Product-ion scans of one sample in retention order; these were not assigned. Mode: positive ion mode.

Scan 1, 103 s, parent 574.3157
above 40% of base peak: 279.157, 557.293, 574.321 | 10-40%: 119.086, 149.024, 205.086, 421.202, 423.219, 513.185 | below 10%: 223.108, 271.136, 289.145, 514.223, 539.283

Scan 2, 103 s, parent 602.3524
above 40% of base peak: 602.352 | 10-40%: 544.333, 557.292 | below 10%: 119.084, 133.065, 271.141, 324.221, 421.209, 423.241, 485.257, 503.254, 520.330, 540.230, 541.197

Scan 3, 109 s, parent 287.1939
above 40% of base peak: 203.142, 245.162, 270.210, 287.198 | 10-40%: 227.137, 269.146, 269.194 | below 10%: 107.078, 116.072, 119.048, 242.252, 252.199, 270.177, 270.250

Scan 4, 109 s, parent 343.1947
above 40% of base peak: 302.143, 343.191 | 10-40%: 301.141 | below 10%: 97.976, 98.970, 163.075, 193.051, 239.255, 240.225, 240.237, 256.171, 260.967, 283.148, 285.173

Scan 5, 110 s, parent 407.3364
above 40% of base peak: 88.115, 239.149, 301.133 | 10-40%: 89.062, 127.081, 129.102, 133.086, 149.026, 305.145, 325.209, 347.180, 349.225, 365.222 | below 10%: 390.290

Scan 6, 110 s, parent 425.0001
above 40% of base peak: 239.150, 408.341 | 10-40%: 89.061, 133.085, 240.154, 407.339 | below 10%: 90.064, 134.091, 177.106, 177.122, 195.122, 408.261

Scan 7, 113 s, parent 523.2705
above 40% of base peak: 184.073, 505.346 | 10-40%: 104.107, 185.075, 523.268 | below 10%: 59.063, 86.098, 105.111, 124.999, 340.292, 521.691

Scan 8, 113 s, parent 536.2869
above 40% of base peak: 435.169 | 10-40%: 229.002, 491.232, 536.288 | below 10%: 165.033, 183.043, 379.108, 519.264

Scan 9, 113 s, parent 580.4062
above 40% of base peak: 522.354 | 10-40%: 301.141, 302.146, 580.409 | below 10%: 184.073, 504.343, 518.265

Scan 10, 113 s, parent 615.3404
above 40% of base peak: 415.255, 416.257 | 10-40%: 89.060, 133.085, 177.111, 598.465, 615.344 | below 10%: 134.090, 178.115, 221.138, 265.166, 372.229, 613.531

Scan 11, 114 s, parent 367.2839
above 40% of base peak: 88.113, 89.116 | 10-40%: 280.086, 322.309 | below 10%: 81.072, 88.078, 95.097, 121.099, 123.114, 149.023, 220.970, 247.250, 279.093, 301.137

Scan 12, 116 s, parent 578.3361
above 40% of base peak: 578.337 | 10-40%: 88.112, 457.205, 518.258 | below 10%: 119.086, 229.007, 282.279, 300.291, 321.205, 435.171, 491.228, 517.165, 519.270, 533.282

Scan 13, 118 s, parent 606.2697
above 40% of base peak: 546.249 | 10-40%: 457.203, 503.209, 518.254, 606.272 | below 10%: 161.960, 321.210, 444.215, 500.241, 524.260, 532.339, 548.302, 548.380

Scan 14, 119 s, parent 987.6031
above 40% of base peak: 987.605 | 10-40%: 367.283, 480.309, 508.306 | below 10%: 339.292, 441.180, 462.303, 511.356, 532.326, 532.346, 533.343

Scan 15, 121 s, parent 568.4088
above 40% of base peak: 510.354 | 10-40%: 184.072, 568.407 | below 10%: 492.341

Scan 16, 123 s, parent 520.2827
above 40% of base peak: 503.254 | 10-40%: 313.118, 447.191, 520.283 | below 10%: 133.064, 171.114, 175.016, 227.042, 257.060, 283.112, 369.179

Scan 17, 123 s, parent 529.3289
above 40% of base peak: 529.327 | below 10%: 104.107, 240.104, 327.291, 328.207, 329.207, 330.213, 445.193, 470.274, 492.251, 492.335, 499.790, 512.198, 512.413

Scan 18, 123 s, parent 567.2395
above 40% of base peak: 567.239 | 10-40%: 59.063 | below 10%: 482.243, 510.373, 526.227, 526.247, 532.342, 550.225, 565.487

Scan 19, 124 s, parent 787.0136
above 40% of base peak: 532.336 | 10-40%: 473.262, 787.007 | below 10%: 104.107, 510.359, 533.341

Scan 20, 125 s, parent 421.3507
above 40% of base peak: 133.091, 239.147, 404.295, 421.346 | 10-40%: 143.078, 143.085, 196.123, 198.960, 256.967, 270.235, 326.037, 378.357, 403.307, 404.284

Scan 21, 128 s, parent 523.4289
above 40% of base peak: 184.073, 505.363 | 10-40%: 59.066, 102.124, 105.109, 185.073, 185.079, 450.146 | below 10%: 59.059, 104.106, 125.003, 450.213, 506.259

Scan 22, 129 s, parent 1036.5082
above 40% of base peak: 531.274, 548.299, 1036.511 | below 10%: 119.086, 397.199, 411.178, 506.360, 547.268

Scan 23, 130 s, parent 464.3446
above 40% of base peak: 292.299, 310.310, 446.302 | 10-40%: 390.275 | below 10%: 155.009, 173.020, 421.272, 462.841

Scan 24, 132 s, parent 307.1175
above 40% of base peak: 133.067, 307.121 | 10-40%: 105.068, 290.273 | below 10%: 59.062, 85.063, 89.062, 133.098, 159.079, 289.288, 290.291

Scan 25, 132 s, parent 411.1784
above 40% of base peak: 133.064, 310.169, 411.180 | 10-40%: 351.198 | below 10%: 107.091, 111.040, 215.103, 243.101, 277.104, 308.150, 328.178, 369.136, 370.208, 394.355

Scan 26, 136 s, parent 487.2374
above 40% of base peak: 444.256 | 10-40%: 235.109, 281.069, 443.252 | below 10%: 151.051, 176.991, 217.098, 364.290, 426.244

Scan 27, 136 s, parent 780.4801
above 40% of base peak: 719.428, 780.486 | 10-40%: 524.246 | below 10%: 440.185, 502.260, 597.492, 605.542, 679.349, 719.359

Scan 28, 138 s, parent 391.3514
above 40% of base peak: 149.023 | 10-40%: 59.063, 167.033, 391.354 | below 10%: 71.087, 113.133, 279.156

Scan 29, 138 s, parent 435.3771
above 40% of base peak: 229.001, 377.196 | 10-40%: 59.063, 147.022, 165.035, 183.042, 379.118 | below 10%: 82.988, 103.084, 117.009, 129.005, 353.311, 375.202, 418.226

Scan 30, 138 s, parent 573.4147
above 40% of base peak: 573.415 | 10-40%: 453.184 | below 10%: 217.049, 261.045, 279.061, 295.202, 317.182, 471.192, 513.126, 513.219, 513.245, 517.290, 532.158, 571.644

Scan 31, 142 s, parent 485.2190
above 40% of base peak: 485.222 | 10-40%: 429.159 | below 10%: 215.143, 223.051, 241.064, 241.196, 271.207, 279.114, 297.124, 324.328, 335.178, 361.102, 373.096, 427.390

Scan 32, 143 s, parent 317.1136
above 40% of base peak: 317.115 | 10-40%: 256.956, 256.971 | below 10%: 88.113, 98.975, 154.933, 210.988, 214.946, 257.040, 257.260, 300.172, 300.248

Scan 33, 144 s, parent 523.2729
above 40% of base peak: 523.269 | 10-40%: 59.062 | below 10%: 104.109, 184.072, 235.143, 331.151, 382.295, 401.168, 403.187, 403.216, 463.246, 465.215, 505.371, 506.240

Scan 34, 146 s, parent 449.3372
above 40% of base peak: 449.339 | 10-40%: 59.062 | below 10%: 324.320, 344.911, 361.282, 368.335, 390.280, 391.350, 391.377, 393.080, 408.357, 414.295, 432.180, 432.293

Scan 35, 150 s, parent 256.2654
above 40% of base peak: 256.262 | 10-40%: 163.076, 239.145 | below 10%: 59.050, 88.079, 105.035, 113.951, 117.091, 127.086, 154.974, 195.946, 196.005, 214.150, 239.125

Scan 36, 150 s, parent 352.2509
above 40% of base peak: 74.098, 352.254 | below 10%: 59.062, 109.096, 279.095

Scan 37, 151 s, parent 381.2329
above 40% of base peak: 321.210 | 10-40%: 102.127, 103.130 | below 10%: 59.061, 103.086, 260.963, 279.102, 289.255, 363.316

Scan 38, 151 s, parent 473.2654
above 40% of base peak: 473.264 | 10-40%: 59.062 | below 10%: 85.029, 88.109, 293.227, 295.197, 301.141, 308.966, 353.252, 413.260, 414.239, 414.331, 455.357, 471.753

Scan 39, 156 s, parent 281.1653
above 40% of base peak: 149.022, 150.026, 151.027 | 10-40%: 207.090, 281.163 | below 10%: 121.026, 122.031, 123.032, 205.084, 206.091

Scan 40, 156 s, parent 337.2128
above 40% of base peak: 59.062, 337.213 | below 10%: 216.944, 279.095

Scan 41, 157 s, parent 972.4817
above 40% of base peak: 637.306, 654.332, 972.481 | 10-40%: 581.245 | below 10%: 638.316, 655.339

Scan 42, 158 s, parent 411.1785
above 40% of base peak: 133.065, 411.176 | 10-40%: 196.126, 309.214, 310.209, 370.240, 394.353 | below 10%: 59.066, 90.059, 135.091, 197.135, 198.128, 301.145, 328.226

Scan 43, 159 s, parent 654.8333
above 40% of base peak: 581.243, 582.245, 637.306, 638.311 | 10-40%: 525.182 | below 10%: 337.025, 393.087, 469.119, 526.183

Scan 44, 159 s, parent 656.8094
above 40% of base peak: 637.308, 639.312 | 10-40%: 581.244, 583.248, 640.317, 656.810 | below 10%: 337.022, 525.176, 526.184, 527.186, 582.248, 638.302, 648.299, 654.333

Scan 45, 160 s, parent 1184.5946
above 40% of base peak: 531.275, 1184.603 | 10-40%: 548.300 | below 10%: 119.086, 397.201, 411.184, 637.305, 654.336

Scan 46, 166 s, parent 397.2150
above 40% of base peak: 119.085, 263.128 | 10-40%: 133.065, 135.078, 315.226 | below 10%: 107.084, 119.028, 129.055, 145.099, 157.103, 199.113, 207.098, 337.294, 379.312

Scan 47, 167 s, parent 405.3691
above 40% of base peak: 405.368 | 10-40%: 59.062 | below 10%: 194.930, 301.143, 323.228, 345.014, 364.167, 370.275, 370.300, 387.328, 387.346, 388.176, 388.191, 388.313

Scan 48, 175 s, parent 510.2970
above 40% of base peak: 510.290 | 10-40%: 184.073, 449.240 | below 10%: 104.107, 124.936, 124.999, 167.979, 283.179, 492.346, 493.413

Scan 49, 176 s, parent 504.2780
above 40% of base peak: 443.221, 504.281 | 10-40%: 487.287 | below 10%: 119.086, 133.068, 161.962, 174.945, 175.957, 446.382, 461.253, 469.340, 487.209

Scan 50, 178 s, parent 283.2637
above 40% of base peak: 283.267 | 10-40%: 84.084, 114.962, 140.067, 152.030, 241.129, 265.215, 266.126 | below 10%: 102.968, 109.103, 171.022, 182.077, 211.207, 251.235

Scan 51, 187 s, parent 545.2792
above 40% of base peak: 435.169, 545.280 | 10-40%: 183.043, 229.002 | below 10%: 119.088, 165.030, 267.121, 329.241, 379.106, 397.181, 439.225, 441.198, 485.207, 487.236

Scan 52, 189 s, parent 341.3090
above 40% of base peak: 323.224 | 10-40%: 59.062, 296.291, 301.136, 341.311 | below 10%: 152.058, 165.068, 182.078, 193.125, 228.095, 229.038, 247.059, 324.309

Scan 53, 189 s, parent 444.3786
above 40% of base peak: 310.213, 324.230, 444.382 | 10-40%: 59.062, 185.114, 323.229, 384.252 | below 10%: 309.203, 363.295, 383.266, 384.279, 395.307, 409.263, 427.404

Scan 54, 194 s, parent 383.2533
above 40% of base peak: 323.225, 383.255 | below 10%: 301.143, 324.229, 341.237

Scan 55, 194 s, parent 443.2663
above 40% of base peak: 309.207, 323.225 | 10-40%: 383.249 | below 10%: 341.233

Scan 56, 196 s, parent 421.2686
above 40% of base peak: 169.027, 338.201, 339.207 | 10-40%: 113.004, 309.212, 339.190, 380.226 | below 10%: 112.996, 143.162, 321.148, 386.335, 403.351

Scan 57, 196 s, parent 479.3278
above 40% of base peak: 479.325 | 10-40%: 59.063 | below 10%: 88.113, 89.117, 309.209, 323.226, 372.108, 397.249, 419.220, 443.194, 443.290, 443.411, 444.269, 444.349

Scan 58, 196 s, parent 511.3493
above 40% of base peak: 511.354 | 10-40%: 59.063, 370.331 | below 10%: 184.069, 293.187, 293.200, 325.224, 369.335, 370.356, 444.183, 476.211, 476.236, 493.348, 494.251

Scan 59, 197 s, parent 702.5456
above 40% of base peak: 419.251, 667.513, 685.488, 702.548 | 10-40%: 155.009, 265.249, 329.240, 330.262, 358.154, 462.286, 511.404, 642.400, 643.381, 685.508

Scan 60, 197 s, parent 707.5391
above 40% of base peak: 707.536 | 10-40%: 327.291, 328.295, 345.307, 346.303, 362.328, 363.335 | below 10%: 184.073, 253.252, 367.293, 429.243, 646.450, 647.465, 663.448

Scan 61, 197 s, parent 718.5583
above 40% of base peak: 603.532, 718.563 | below 10%: 184.071, 328.316, 330.243, 577.505, 683.487, 701.494, 701.516

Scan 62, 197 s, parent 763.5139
above 40% of base peak: 763.513 | 10-40%: 309.207, 630.427, 635.497, 705.484, 727.547 | below 10%: 184.065, 367.292, 419.176, 419.232, 578.528, 653.504, 690.450, 703.440

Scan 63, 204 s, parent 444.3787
above 40% of base peak: 444.378 | 10-40%: 59.062, 384.253 | below 10%: 88.117, 299.157, 323.223, 324.227, 324.245, 363.278, 363.292, 386.239, 426.346, 427.361, 427.387

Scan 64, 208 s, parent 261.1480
above 40% of base peak: 98.974, 99.982 | 10-40%: 140.001, 141.007, 159.001, 159.999, 160.031, 201.030, 201.071, 220.058, 243.214 | below 10%: 107.071, 159.033, 201.060

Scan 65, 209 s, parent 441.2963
above 40% of base peak: 441.301 | 10-40%: 423.337 | below 10%: 59.063, 121.099, 155.009, 320.981, 323.231, 381.133, 381.257, 383.307, 424.365

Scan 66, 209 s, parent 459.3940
above 40% of base peak: 301.139, 459.392 | 10-40%: 59.062, 401.348, 442.336 | below 10%: 69.044, 88.115, 424.349

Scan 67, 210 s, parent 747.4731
above 40% of base peak: 618.316, 747.478 | 10-40%: 506.189, 562.256, 674.381, 730.442 | below 10%: 177.087, 276.098, 294.109, 382.138, 438.210, 600.308, 649.521, 730.489

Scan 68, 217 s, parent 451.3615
above 40% of base peak: 59.062 | 10-40%: 60.065, 392.301 | below 10%: 60.060, 60.074, 60.081, 60.087, 89.117, 173.076, 228.902, 301.148, 391.249, 432.959, 433.338

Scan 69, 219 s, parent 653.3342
above 40% of base peak: 369.181, 653.335 | 10-40%: 447.169, 597.225, 636.333 | below 10%: 181.024, 413.265, 447.199, 541.171, 580.253, 580.276, 597.275, 621.302, 621.331

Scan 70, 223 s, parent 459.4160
above 40% of base peak: 301.139 | 10-40%: 59.063, 441.341 | below 10%: 69.048, 88.112, 382.343, 392.366, 398.960, 399.172, 399.260, 399.303, 442.320, 442.346, 442.404

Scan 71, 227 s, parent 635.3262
above 40% of base peak: 635.327 | 10-40%: 523.201, 579.266 | below 10%: 163.111, 215.142, 219.173, 241.199, 271.205, 279.113, 305.032, 335.174, 361.097, 411.082, 467.136

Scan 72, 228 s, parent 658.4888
above 40% of base peak: 658.490 | 10-40%: 177.089 | below 10%: 133.064, 459.259, 641.449

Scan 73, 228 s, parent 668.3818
above 40% of base peak: 651.357 | below 10%: 595.279, 595.305

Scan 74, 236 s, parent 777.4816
above 40% of base peak: 777.489 | 10-40%: 219.174, 648.326, 704.393 | below 10%: 179.106, 217.159, 468.204, 524.269, 592.267, 592.529, 630.313, 662.600, 686.394, 742.444

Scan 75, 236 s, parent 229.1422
above 40% of base peak: 127.954, 128.069, 187.141, 211.140 | 10-40%: 54.938, 55.056, 60.046, 83.046

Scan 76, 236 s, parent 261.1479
above 40% of base peak: 98.974 | 10-40%: 99.978, 140.002, 141.006, 158.995, 159.032, 160.001, 160.032, 200.967, 201.063 | below 10%: 142.087, 220.098, 226.117, 244.127

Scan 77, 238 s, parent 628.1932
above 40% of base peak: 355.070, 371.100, 628.195 | 10-40%: 223.062, 267.000, 281.051, 341.019, 429.090, 445.121 | below 10%: 207.032, 241.073, 297.082, 389.115, 593.158

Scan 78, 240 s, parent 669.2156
above 40% of base peak: 219.174, 596.372 | 10-40%: 59.062, 413.258, 413.281, 609.342, 624.931 | below 10%: 220.082, 488.996, 521.010, 588.900, 596.406, 608.837, 609.250

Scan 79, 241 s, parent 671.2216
above 40% of base peak: 393.301, 671.221 | 10-40%: 59.064, 220.178, 301.135, 564.920, 608.797, 609.005, 611.131, 611.230, 654.281 | below 10%: 221.174, 393.355, 610.897

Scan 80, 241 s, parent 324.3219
above 40% of base peak: 149.022, 279.160, 324.326 | 10-40%: 205.085 | below 10%: 86.098, 279.095, 307.264

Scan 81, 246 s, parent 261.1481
above 40% of base peak: 98.975, 140.000, 200.074, 201.064 | 10-40%: 99.978, 158.995, 159.036, 160.000, 160.032, 222.798, 222.909, 227.188, 242.923 | below 10%: 99.984

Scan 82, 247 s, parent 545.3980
above 40% of base peak: 415.334, 527.387, 545.403 | 10-40%: 338.306 | below 10%: 149.072, 261.135, 267.258, 413.262, 528.444

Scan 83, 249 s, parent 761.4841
above 40% of base peak: 219.173, 761.484 | below 10%: 179.105, 184.073, 688.399, 744.459

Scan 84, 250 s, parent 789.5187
above 40% of base peak: 789.523 | 10-40%: 604.540 | below 10%: 59.061, 184.071, 219.182, 603.543, 611.335

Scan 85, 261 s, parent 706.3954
above 40% of base peak: 706.401 | 10-40%: 88.112, 184.071 | below 10%: 301.143, 316.188, 413.261, 427.294, 428.284, 521.281, 565.487, 591.537, 603.293, 628.005, 671.399

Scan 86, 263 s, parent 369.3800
above 40% of base peak: 324.326, 369.383 | 10-40%: 266.980 | below 10%: 59.062, 88.113, 89.117, 164.953, 301.138, 337.316, 351.354

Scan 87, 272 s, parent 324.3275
above 40% of base peak: 324.324 | 10-40%: 149.023, 205.085, 279.159 | below 10%: 86.098, 279.090, 307.267

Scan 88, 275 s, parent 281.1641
above 40% of base peak: 149.023, 150.026, 151.028 | 10-40%: 206.091, 207.090, 281.165 | below 10%: 121.029, 122.032, 205.082

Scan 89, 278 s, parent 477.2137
above 40% of base peak: 335.178, 417.160 | 10-40%: 223.053, 271.206, 279.115, 305.033, 361.097 | below 10%: 159.080, 213.164, 215.142, 243.173, 477.216

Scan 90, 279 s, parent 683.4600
above 40% of base peak: 623.315, 683.462 | 10-40%: 622.314 | below 10%: 59.063, 454.126, 509.186, 510.189, 511.193, 566.246, 566.268, 567.250, 621.302

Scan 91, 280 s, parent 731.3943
above 40% of base peak: 111.092, 731.395 | below 10%: 184.072, 339.289, 340.297, 643.303

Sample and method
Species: Mus musculus
Run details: material: sciatic nerve; strain: C57BL/6; time: 16 weeks of age; treatment: control diet
Title: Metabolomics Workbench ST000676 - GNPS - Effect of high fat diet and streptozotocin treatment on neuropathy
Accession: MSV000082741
